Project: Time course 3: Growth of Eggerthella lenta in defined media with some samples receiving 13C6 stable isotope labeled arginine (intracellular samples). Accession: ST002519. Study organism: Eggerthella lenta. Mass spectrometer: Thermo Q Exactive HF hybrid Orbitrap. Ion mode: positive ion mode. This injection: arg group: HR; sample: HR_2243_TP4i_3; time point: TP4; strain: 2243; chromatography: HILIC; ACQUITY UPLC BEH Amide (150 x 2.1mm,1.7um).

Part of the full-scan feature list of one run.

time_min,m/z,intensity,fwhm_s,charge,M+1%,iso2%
8.60,267.012,5.4e4,4,-,-,-
8.60,70.029,5.2e4,3,-,-,-
8.60,529.017,5.1e4,3,-,-,-
8.61,182.123,4.7e5,4,-,-,-
8.61,239.180,2.1e5,4,-,-,-
8.61,175.119,1.7e5,5,-,-,-
8.61,165.097,1.4e5,4,-,-,-
8.61,204.105,1.3e5,5,-,-,-
8.61,181.120,1.1e5,4,-,-,-
8.61,251.182,1.1e5,3,-,-,-
8.61,240.183,9.7e4,5,-,-,-
8.61,372.055,9.1e4,4,-,-,-
8.61,284.193,7.4e4,2,-,-,-
8.61,254.191,7.1e4,2,-,-,-
8.61,214.048,6.9e4,5,-,-,-
8.61,279.176,6.0e4,2,-,-,-
8.61,214.210,5.3e4,3,-,-,-
8.61,205.089,4.6e4,4,-,-,-
8.62,95.049,2.4e5,12,-,-,-
8.62,305.229,1.8e5,3,-,-,-
8.62,215.105,1.1e5,6,-,-,-
8.62,197.169,6.7e4,9,-,-,-
8.62,119.086,6.0e4,4,-,-,-
8.62,218.091,5.0e4,59,-,-,-
8.63,267.203,1.0e5,4,-,-,-
8.63,191.122,7.8e4,3,-,-,-
8.63,250.178,7.0e4,8,-,-,-
8.63,277.039,4.4e4,4,-,-,-
8.64,142.948,9.1e4,8,-,-,-
8.65,197.168,9.9e4,24,-,-,-
8.65,231.103,7.3e4,30,-,-,-
8.65,494.813,5.9e4,5,-,-,-
8.65,213.975,5.4e4,35,-,-,-
8.65,218.153,4.2e4,10,-,-,-
8.66,227.957,1.1e5,8,-,-,-
8.66,200.086,5.8e4,4,-,-,-
8.67,95.049,2.4e5,3,1,12,-
8.67,157.084,7.8e4,3,-,-,-
8.67,133.061,5.5e4,5,-,-,-
8.68,214.972,1.6e5,16,-,-,-
8.68,213.213,1.5e5,12,-,-,-
8.68,214.054,6.4e4,13,-,-,-
8.69,60.045,4.1e5,18,-,-,-
8.69,240.176,3.9e5,5,-,-,-
8.69,214.144,3.0e5,8,-,-,-
8.69,260.187,2.5e5,4,-,-,-
8.69,198.177,2.3e5,12,-,-,-
8.69,216.081,1.1e5,8,-,-,-
8.69,103.956,5.3e4,5,-,-,-
8.69,362.063,4.7e4,2,-,-,-
8.70,171.046,4.4e5,2,-,-,-
8.70,192.024,2.4e5,3,-,-,-
8.70,350.037,2.3e5,3,-,-,-
8.70,193.028,1.5e5,2,-,-,-
8.70,372.018,1.4e5,2,1,37,-
8.70,371.015,1.1e5,2,-,-,-
8.70,215.105,8.9e4,4,-,-,-
8.70,153.077,8.3e4,3,-,-,-
8.70,156.077,8.3e4,3,-,-,-
8.70,200.074,4.4e4,4,-,-,-
8.71,349.033,1.7e5,3,-,-,-
8.71,243.006,5.8e4,3,-,-,-
8.71,85.029,4.6e4,2,-,-,-
8.71,214.205,4.3e4,10,-,-,-
8.71,244.009,4.3e4,3,-,-,-
8.72,305.229,5.0e5,3,-,-,-
8.73,214.067,2.2e5,5,-,-,-
8.73,237.160,1.4e5,3,-,-,-
8.73,258.172,1.3e5,4,-,-,-
8.76,114.055,1.7e5,9,-,-,-
8.76,214.977,9.9e4,21,-,-,-
8.76,77.037,9.2e4,14,-,-,-
8.76,89.060,6.6e4,33,-,-,-
8.76,214.044,5.9e4,6,-,-,-
8.76,113.071,4.9e5,4,-,-,-
8.76,166.098,2.7e5,4,-,-,-
8.76,134.111,2.3e5,4,-,-,-
8.76,365.244,2.1e5,4,-,-,-
8.76,181.436,1.8e5,5,-,-,-
8.76,148.070,1.5e5,4,-,-,-
8.76,103.077,1.4e5,4,-,-,-
8.76,178.104,1.3e5,4,-,-,-
8.76,214.119,1.3e5,5,-,-,-
8.76,133.097,1.2e5,4,-,-,-
8.76,135.081,1.1e5,52,-,-,-
8.76,181.809,9.6e4,6,-,-,-
8.76,76.095,9.4e4,4,-,-,-
8.76,89.070,9.1e4,5,-,-,-
8.76,136.122,9.1e4,4,-,-,-
8.76,165.694,8.8e4,4,-,-,-
8.76,130.159,7.5e4,51,-,-,-
8.76,180.434,7.0e4,4,-,-,-
8.76,78.042,6.4e4,14,-,-,-
8.77,147.086,5.4e5,4,-,-,-
8.77,114.074,4.2e5,4,-,-,-
8.77,163.110,4.0e5,3,-,-,-
8.77,356.216,3.9e5,5,-,-,-
8.77,90.074,3.7e5,4,-,-,-
8.77,364.236,2.6e5,5,-,-,-
8.77,102.093,2.4e5,3,-,-,-
8.77,119.100,2.3e5,5,-,-,-
8.77,182.815,1.8e5,5,-,-,-
8.77,196.180,1.6e5,10,-,-,-
8.77,136.098,1.6e5,3,-,-,-
8.77,90.808,1.3e5,4,-,-,-
8.77,90.558,1.1e5,5,-,-,-
8.77,90.810,1.1e5,4,-,-,-
8.77,106.092,9.9e4,4,-,-,-
8.77,101.061,7.3e4,4,-,-,-
8.78,214.109,3.7e5,37,-,-,-
8.78,182.819,2.5e5,5,-,-,-
8.78,73.075,1.6e5,4,-,-,-
8.78,146.083,1.5e5,4,-,-,-
8.78,360.229,1.4e5,4,-,-,-
8.78,75.100,1.2e5,29,-,-,-
8.78,116.081,1.1e5,4,-,-,-
8.78,164.503,8.3e4,4,-,-,-
8.78,85.076,7.5e4,13,-,-,-
8.79,70.065,4.2e5,18,-,-,-
8.79,181.431,2.6e5,5,-,-,-
8.79,213.208,1.2e5,20,-,-,-
8.79,185.114,7.9e4,4,-,-,-
8.81,89.090,1.5e5,5,-,-,-
8.82,239.126,7.8e4,5,-,-,-
8.82,215.176,7.6e4,3,-,-,-
8.83,253.174,9.3e4,3,-,-,-
8.83,619.253,5.8e4,4,-,-,-
8.84,383.215,2.1e5,6,-,-,-
8.84,379.201,1.7e5,7,-,-,-
8.84,417.159,1.6e5,13,-,-,-
8.84,380.204,1.0e5,5,-,-,-
8.84,597.271,9.6e4,8,-,-,-
8.84,620.255,5.6e4,6,-,-,-
8.85,208.156,4.4e5,3,-,-,-
8.85,214.033,3.5e5,17,-,-,-
8.85,214.144,2.1e5,3,-,-,-
8.85,214.112,2.0e5,5,-,-,-
8.85,416.155,1.2e5,9,-,-,-
8.85,222.078,8.1e4,8,-,-,-
8.85,378.198,6.7e4,3,-,-,-
8.85,386.219,6.3e4,3,-,-,-
8.85,406.200,6.0e4,6,-,-,-
8.85,159.027,5.8e4,9,-,-,-
8.85,206.110,5.6e4,7,-,-,-
8.85,209.092,4.3e4,12,-,-,-
8.86,106.086,1.0e5,25,-,-,-
8.86,205.102,8.4e4,8,-,-,-
8.86,233.122,6.3e4,22,-,-,-
8.87,198.085,4.1e5,8,-,-,-
8.87,219.076,3.6e5,7,-,-,-
8.87,199.088,3.3e5,7,-,-,-
8.87,106.050,1.7e5,5,-,-,-
8.87,407.203,7.9e4,6,-,-,-
8.87,213.975,6.6e4,22,-,-,-
8.87,196.154,6.2e4,9,-,-,-
8.88,214.030,2.9e5,2,-,-,-
8.88,198.177,2.2e5,7,-,-,-
8.88,88.076,2.1e5,18,-,-,-
8.88,196.181,1.8e5,9,-,-,-
8.88,175.119,1.1e5,11,-,-,-
8.88,202.099,1.1e5,8,-,-,-
8.88,150.113,5.2e4,13,-,-,-
8.88,236.043,4.6e4,11,-,-,-
8.88,73.076,4.5e4,4,-,-,-
8.88,147.077,4.3e4,24,-,-,-
8.89,225.083,8.7e4,9,-,-,-
8.89,237.179,5.3e4,4,-,-,-
8.89,115.123,4.3e4,17,-,-,-
8.89,276.066,4.3e4,9,-,-,-
8.91,210.174,5.6e5,4,-,-,-
8.91,203.150,5.0e5,4,-,-,-
8.91,277.069,1.5e5,11,-,-,-
8.91,304.030,7.5e4,10,-,-,-
8.91,239.150,4.3e4,5,-,-,-
8.92,214.033,3.6e5,11,1,13,-
8.92,226.087,2.1e5,10,-,-,-
8.92,212.175,1.1e5,4,-,-,-
8.92,214.123,8.9e4,5,-,-,-
8.92,196.119,6.6e4,26,-,-,-
8.92,439.141,4.6e4,6,-,-,-
8.93,214.060,1.2e5,11,-,-,-
8.93,226.153,9.8e4,4,-,-,-
8.93,214.125,7.4e4,9,-,-,-
8.93,60.056,6.7e4,38,-,-,-
8.93,214.154,5.4e4,9,-,-,-
8.93,165.064,4.3e4,18,-,-,-
8.94,90.055,5.4e5,20,-,-,-
8.94,214.147,3.2e5,4,-,-,-
8.94,214.972,1.5e5,7,-,-,-
8.94,174.128,8.7e4,26,-,-,-
8.94,222.173,6.6e4,4,-,-,-
8.94,158.021,6.1e4,9,-,-,-
8.94,227.180,4.2e4,3,-,-,-
8.95,87.092,3.4e5,6,-,-,-
8.95,61.040,1.5e5,20,-,-,-
8.95,106.050,1.4e5,13,-,-,-
8.95,198.196,7.2e4,10,-,-,-
8.96,235.176,6.1e4,3,-,-,-
8.96,114.128,5.4e4,6,-,-,-
8.97,75.100,1.1e5,31,-,-,-
8.97,213.207,9.5e4,6,-,-,-
8.97,140.996,8.4e4,16,-,-,-
8.97,214.055,8.3e4,17,-,-,-
8.97,223.988,8.2e4,23,-,-,-
8.97,90.110,8.0e4,3,-,-,-
8.97,250.178,6.4e4,18,-,-,-
8.97,103.123,6.0e4,3,-,-,-
8.97,89.107,4.8e4,5,-,-,-
8.97,138.996,4.7e4,25,-,-,-
8.97,159.027,4.6e4,3,-,-,-
8.97,334.020,4.3e4,8,-,-,-
8.97,356.002,4.2e4,8,-,-,-
8.99,214.071,3.7e5,7,-,-,-
8.99,198.177,2.5e5,19,-,-,-
8.99,105.045,2.0e5,91,-,-,-
8.99,157.084,7.1e4,11,-,-,-
9.00,196.162,2.2e5,19,-,-,-
9.00,231.111,1.2e5,2,-,-,-
9.00,196.152,6.4e4,9,-,-,-
9.00,343.212,4.4e4,35,-,-,-
9.01,198.181,1.3e5,2,-,-,-
9.01,248.180,1.2e5,4,-,-,-
9.01,197.167,8.6e4,18,-,-,-
9.02,164.136,8.2e4,104,-,-,-
9.02,78.042,5.3e4,4,-,-,-
9.03,113.964,9.2e4,20,-,-,-
9.03,119.086,7.5e4,11,-,-,-
9.03,198.174,4.3e4,5,-,-,-
9.05,325.044,2.4e5,5,-,-,-
9.05,326.047,2.1e5,5,-,-,-
9.05,327.050,1.0e5,4,-,-,-
9.05,213.208,7.6e4,8,-,-,-
9.05,328.053,5.2e4,5,-,-,-
9.06,214.977,7.8e4,8,-,-,-
9.06,348.029,5.8e4,5,-,-,-
9.06,347.026,5.7e4,5,-,-,-
9.07,214.112,2.9e5,3,-,-,-
9.07,238.168,1.2e5,3,-,-,-
9.08,207.154,2.8e5,5,-,-,-
9.08,196.156,9.9e4,17,-,-,-
9.08,196.219,5.9e4,25,-,-,-
9.08,215.076,5.7e4,6,-,-,-
9.08,164.930,4.5e4,4,-,-,-
9.09,88.076,2.2e5,33,-,-,-
9.09,223.166,4.8e4,3,-,-,-
9.09,139.963,4.6e4,21,-,-,-
9.09,220.170,4.4e4,14,-,-,-
9.10,90.055,4.6e5,8,-,-,-
9.10,87.092,3.2e5,7,-,-,-
9.10,60.045,3.1e5,2,-,-,-
9.10,196.179,1.5e5,17,-,-,-
9.10,74.060,1.4e5,9,-,-,-
9.10,97.040,4.5e4,18,-,-,-
9.11,285.225,3.5e5,3,-,-,-
9.11,95.049,2.8e5,36,-,-,-
9.11,159.969,1.2e5,22,-,-,-
9.11,122.081,1.1e5,22,-,-,-
9.11,168.093,5.9e4,3,-,-,-
9.12,192.135,4.9e5,4,-,-,-
9.12,214.151,2.0e5,3,-,-,-
9.12,190.129,8.2e4,4,-,-,-
9.12,406.986,6.1e4,3,-,-,-
9.12,396.028,5.9e4,4,-,-,-
9.12,168.077,4.6e4,6,-,-,-
9.13,374.045,3.3e5,4,-,-,-
9.13,214.031,3.2e5,9,-,-,-
9.13,375.049,1.9e5,4,-,-,-
9.13,228.197,1.5e5,33,-,-,-
9.13,354.059,1.4e5,4,-,-,-
9.13,216.081,1.1e5,7,-,-,-
9.13,197.168,8.2e4,20,-,-,-
9.13,405.983,6.6e4,3,-,-,-
9.13,127.073,4.3e4,6,-,-,-
9.14,196.159,6.7e5,4,-,-,-
9.14,188.140,2.1e5,3,-,-,-
9.14,181.139,1.8e5,5,-,-,-
9.14,97.969,1.3e5,29,-,-,-
9.14,265.159,1.0e5,3,-,-,-
9.14,156.077,7.4e4,7,-,-,-
9.14,143.959,6.9e4,20,-,-,-
9.14,132.108,4.6e4,16,-,-,-
9.15,214.146,3.3e5,14,-,-,-
9.15,87.092,2.7e5,3,-,-,-
9.15,216.073,5.3e4,16,-,-,-
9.17,60.045,3.4e5,4,-,-,-
9.17,64.016,8.4e4,11,-,-,-
9.17,91.054,5.8e4,30,-,-,-
9.17,198.174,5.4e4,2,-,-,-
9.18,220.165,3.5e5,2,-,-,-
9.18,70.065,2.2e5,12,-,-,-
9.18,61.040,1.9e5,14,-,-,-
9.18,197.168,7.8e4,9,-,-,-
9.18,198.196,6.9e4,9,-,-,-
9.19,142.948,1.7e5,3,-,-,-
9.19,214.126,9.1e4,8,-,-,-
9.19,234.956,7.1e4,30,-,-,-
9.19,291.907,1.6e5,4,-,-,-
9.20,468.818,6.0e4,13,-,-,-
9.20,172.134,4.6e4,34,-,-,-
9.20,134.045,4.3e4,11,-,-,-
9.23,154.017,1.2e5,4,-,-,-
9.24,179.141,4.3e5,4,-,-,-
9.24,196.961,2.8e5,6,-,-,-
9.24,214.050,7.0e4,8,-,-,-
9.24,269.027,5.3e4,3,-,-,-
9.25,214.055,7.9e4,6,-,-,-
9.26,158.023,1.3e5,6,-,-,-
9.26,213.975,4.8e4,14,-,-,-
9.27,90.055,4.3e5,2,-,-,-
9.27,106.050,9.4e4,4,-,-,-
9.27,416.861,6.6e4,6,-,-,-
9.28,348.858,2.4e5,13,-,-,-
9.28,214.972,1.7e5,7,-,-,-
9.28,213.213,1.5e5,9,-,-,-
9.28,120.966,9.9e4,8,-,-,-
9.28,195.122,5.7e4,12,-,-,-
9.28,438.843,5.6e4,8,-,-,-
9.28,240.926,5.3e4,13,-,-,-
9.28,196.150,4.9e4,13,-,-,-
9.28,196.218,4.6e4,8,-,-,-
9.29,105.954,8.4e4,11,-,-,-
9.29,119.085,6.5e4,6,-,-,-
9.29,389.884,5.2e4,9,-,-,-
9.30,214.035,2.7e5,11,-,-,-
9.30,446.835,1.5e5,13,-,-,-
9.30,193.930,8.1e4,16,-,-,-
9.30,192.102,6.2e4,31,-,-,-
9.30,192.135,5.0e4,5,-,-,-
9.31,106.050,9.2e4,6,-,-,-
9.31,123.964,6.0e4,10,-,-,-
9.31,78.042,5.1e4,4,-,-,-
9.32,196.166,3.2e5,13,-,-,-
9.32,196.159,2.0e5,15,-,-,-
9.32,103.956,2.0e5,11,-,-,-
9.32,121.966,1.3e5,10,-,-,-
9.32,233.122,5.4e4,15,-,-,-
9.32,350.859,4.2e4,12,-,-,-
9.33,196.162,2.4e5,11,-,-,-
9.33,142.004,2.1e5,66,-,-,-
9.33,197.168,8.8e4,6,-,-,-
9.33,448.835,6.5e4,11,-,-,-
9.33,127.087,4.3e4,19,-,-,-
9.34,220.170,4.5e4,9,-,-,-
9.36,90.055,5.5e5,10,1,4,-
9.36,214.032,3.7e5,10,-,-,-
9.36,198.177,2.3e5,9,-,-,-
9.36,345.229,1.3e5,3,-,-,-
9.36,344.226,1.2e5,3,-,-,-
9.36,217.098,7.2e4,38,-,-,-
9.36,177.116,6.0e4,3,-,-,-
9.36,236.957,5.3e4,8,-,-,-
9.36,129.102,4.7e4,15,-,-,-
9.36,198.181,1.9e5,9,-,-,-
9.36,216.081,1.2e5,10,-,-,-
9.36,109.064,1.0e5,3,-,-,-
9.36,156.069,8.5e4,3,-,-,-
9.36,108.056,8.4e4,4,-,-,-
9.36,124.051,8.0e4,3,-,-,-
9.36,231.103,7.9e4,31,-,-,-
9.36,196.121,6.7e4,10,-,-,-
9.36,88.112,6.2e4,21,-,-,-
9.36,126.066,5.3e4,4,-,-,-
9.36,218.091,5.0e4,28,-,-,-
9.38,95.049,3.3e5,6,-,-,-
9.38,178.059,2.4e5,6,-,-,-
9.38,186.981,9.3e4,18,-,-,-
9.38,343.063,5.1e4,3,-,-,-
9.38,200.164,4.5e4,10,-,-,-
9.38,195.124,4.3e4,4,-,-,-
9.38,584.358,4.3e4,14,-,-,-
9.39,405.951,6.9e4,5,-,-,-
9.39,215.077,4.4e4,17,-,-,-
9.40,214.150,2.8e5,4,-,-,-
9.40,103.956,1.9e5,3,-,-,-
9.40,215.081,1.1e5,9,-,-,-
9.40,214.057,1.0e5,4,-,-,-
9.40,219.048,6.1e4,45,-,-,-
9.40,216.073,5.4e4,3,-,-,-
9.43,162.097,3.5e5,11,-,-,-
9.43,157.074,2.0e5,12,-,-,-
9.43,181.826,1.9e5,4,-,-,-
9.43,180.457,1.9e5,4,-,-,-
9.43,95.060,1.1e5,12,-,-,-
9.43,93.045,6.1e4,7,-,-,-
9.43,165.088,5.8e4,6,-,-,-
9.44,159.027,7.3e4,14,-,-,-
9.44,60.052,7.3e4,4,-,-,-
9.44,431.013,7.2e4,4,-,-,-
9.44,132.105,6.3e4,5,-,-,-
9.44,579.208,6.2e4,4,-,-,-
9.44,75.071,5.5e4,4,-,-,-
9.45,164.113,6.2e5,4,-,-,-
9.45,179.133,4.8e5,4,-,-,-
9.45,214.147,3.7e5,14,-,-,-
9.45,74.079,3.6e5,4,-,-,-
9.45,459.249,1.7e5,4,-,-,-
9.45,176.117,1.5e5,4,-,-,-
9.45,163.129,1.0e5,4,-,-,-
9.45,119.119,8.5e4,2,-,-,-
9.45,106.050,8.1e4,6,-,-,-
